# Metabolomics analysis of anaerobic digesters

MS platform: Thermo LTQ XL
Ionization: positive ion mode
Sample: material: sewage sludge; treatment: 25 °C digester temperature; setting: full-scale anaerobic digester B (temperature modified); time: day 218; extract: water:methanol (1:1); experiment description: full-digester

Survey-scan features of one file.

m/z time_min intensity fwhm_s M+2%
406.202 23.21 1.0e4 46 -
163.968 23.21 7.8e3 14 -
222.152 23.21 7.7e3 24 -
112.895 23.23 1.5e4 14 -
286.129 23.23 1.1e4 10 -
130.159 23.26 3.2e5 8 -
120.966 23.26 1.1e4 22 -
77.004 23.26 9.7e3 16 -
164.117 23.27 4.0e4 11 -
553.208 23.29 9.5e3 52 -
164.106 23.30 7.1e4 5 -
268.103 23.30 1.9e4 15 -
81.988 23.32 1.8e4 39 -
164.140 23.32 1.3e4 12 -
74.096 23.33 1.5e5 72 -
166.116 23.33 1.1e4 34 -
164.087 23.33 9.7e3 18 -
79.989 23.35 3.4e5 8 -
164.100 23.35 2.2e4 4 -
146.094 23.35 2.1e4 12 -
164.124 23.36 1.3e4 28 -
164.079 23.38 1.7e4 8 -
164.107 23.39 1.1e5 20 -
286.107 23.39 2.4e4 14 -
286.121 23.41 2.5e4 21 -
344.167 23.43 1.1e5 135 -
268.097 23.43 3.1e4 7 -
325.073 23.43 2.1e4 8 -
326.067 23.43 1.8e4 19 -
146.094 23.43 1.7e4 5 -
274.274 23.44 1.0e4 36 -
289.113 23.45 1.2e4 18 -
164.096 23.45 1.1e4 6 -
158.996 23.45 9.7e3 13 -
60.044 23.47 3.1e5 9 -
166.107 23.49 2.7e5 27 -
164.080 23.49 2.3e4 24 -
164.171 23.50 1.8e4 4 -
165.116 23.52 1.6e4 34 -
124.087 23.52 1.3e4 15 -
325.072 23.53 1.9e4 10 -
164.118 23.55 1.7e4 36 -
309.098 23.56 8.3e3 18 -
60.044 23.58 3.1e5 11 -
123.091 23.59 1.8e5 43 -
178.125 23.61 2.7e4 15 -
268.097 23.61 2.5e4 8 -
158.996 23.61 9.3e3 5 -
199.039 23.64 1.0e4 23 -
325.073 23.67 2.5e4 13 -
164.092 23.67 8.9e3 15 -
164.091 23.68 1.1e4 12 -
390.358 23.68 9.5e3 9 -
164.107 23.73 1.0e5 14 -
346.163 23.73 1.1e4 71 -
286.099 23.73 9.8e3 41 -
117.113 23.76 2.5e4 15 -
330.337 23.76 9.4e3 23 -
79.989 23.77 3.0e5 7 -
118.086 23.77 8.7e4 74 -
286.122 23.77 1.9e4 14 -
146.094 23.77 1.6e4 12 -
100.112 23.77 8.3e3 17 -
60.044 23.79 3.0e5 7 -
151.096 23.80 8.3e3 26 -
325.073 23.82 2.2e4 7 -
326.068 23.82 1.6e4 22 -
288.118 23.83 1.1e4 8 -
286.107 23.85 2.4e4 39 -
165.109 23.86 3.7e5 9 -
88.075 23.88 2.0e5 35 -
164.104 23.88 3.0e4 7 -
60.044 23.89 2.9e5 6 -
176.139 23.89 2.7e4 75 -
164.121 23.89 1.2e4 12 -
96.921 23.89 7.8e3 26 -
286.129 23.91 8.6e3 20 -
79.989 23.92 3.0e5 7 -
64.015 23.92 1.6e5 5 -
289.113 23.92 8.4e3 22 -
345.170 23.94 1.3e4 56 -
81.044 23.94 8.8e3 15 -
104.992 23.94 8.0e3 35 -
286.108 23.96 1.3e4 6 -
64.015 23.97 1.7e5 5 -
88.075 23.99 2.0e5 4 -
101.071 23.99 4.3e4 197 -
79.989 24.00 3.0e5 5 -
81.988 24.00 1.4e4 6 -
268.103 24.02 1.7e4 24 -
146.094 24.02 1.4e4 8 -
165.109 24.03 3.3e5 7 -
60.044 24.03 3.3e5 14 -
164.107 24.03 9.6e4 10 -
286.120 24.03 3.3e4 12 -
269.101 24.03 7.7e3 21 -
88.075 24.06 2.3e5 4 -
325.073 24.06 2.3e4 23 -
64.015 24.08 1.7e5 6 -
553.208 24.08 1.1e4 11 -
286.107 24.09 1.9e4 24 -
88.075 24.12 2.2e5 12 -
79.989 24.14 3.4e5 12 -
118.086 24.14 7.6e4 11 -
164.049 24.17 1.3e4 5 -
164.079 24.17 1.1e4 13 -
165.109 24.20 2.6e5 16 -
178.125 24.20 1.8e4 33 -
146.094 24.20 1.4e4 19 -
81.044 24.26 9.0e3 18 -
399.999 24.28 7.8e3 47 -
59.059 24.29 2.1e4 8 -
553.208 24.29 8.0e3 30 -
345.170 24.31 9.6e3 13 -
60.044 24.32 2.9e5 7 -
89.079 24.34 7.8e3 28 -
164.079 24.35 1.5e4 20 -
164.140 24.35 1.4e4 10 -
438.379 24.35 1.1e4 18 -
151.096 24.35 9.1e3 17 -
164.106 24.37 6.2e4 10 -
88.075 24.38 2.6e5 8 -
164.106 24.41 3.7e4 6 -
164.120 24.43 9.0e3 28 -
88.075 24.44 2.4e5 5 -
378.321 24.44 7.9e3 19 -
79.989 24.46 3.0e5 5 -
60.044 24.46 2.9e5 4 -
165.109 24.46 2.2e5 10 -
288.117 24.46 1.1e4 22 -
130.159 24.51 2.5e5 6 -
286.120 24.51 2.7e4 6 -
286.106 24.51 1.9e4 5 -
83.060 24.51 8.0e3 50 -
172.133 24.52 7.8e3 15 -
112.896 24.54 1.6e4 8 -
60.044 24.60 3.0e5 8 -
74.096 24.60 1.3e5 17 -
88.075 24.63 2.7e5 4 -
165.109 24.63 1.6e5 9 -
64.015 24.64 1.6e5 5 -
378.321 24.64 8.4e3 11 -
114.091 24.66 2.0e4 27 -
96.921 24.66 9.5e3 17 -
164.107 24.67 4.5e4 9 -
286.121 24.70 2.0e4 18 -
268.098 24.70 1.5e4 18 -
155.087 24.70 7.8e3 14 -
88.075 24.72 2.8e5 6 -
325.073 24.72 2.4e4 29 -
79.989 24.74 3.1e5 5 -
120.966 24.74 1.7e4 12 -
81.987 24.74 1.4e4 13 -
56.049 24.74 8.2e3 12 -
89.079 24.77 8.7e3 7 -
286.108 24.78 1.4e4 7 -
74.096 24.80 1.2e5 10 -
286.105 24.80 1.4e4 18 -
88.075 24.81 2.8e5 6 -
325.072 24.81 2.2e4 7 -
81.044 24.81 7.8e3 15 -
146.094 24.86 1.0e4 11 -
88.075 24.87 3.1e5 7 -
64.015 24.87 2.4e5 8 -
64.015 24.91 2.6e5 4 -
164.106 24.91 2.7e4 6 -
136.940 24.91 1.8e4 13 -
288.117 24.91 1.3e4 18 -
64.015 24.95 2.7e5 4 -
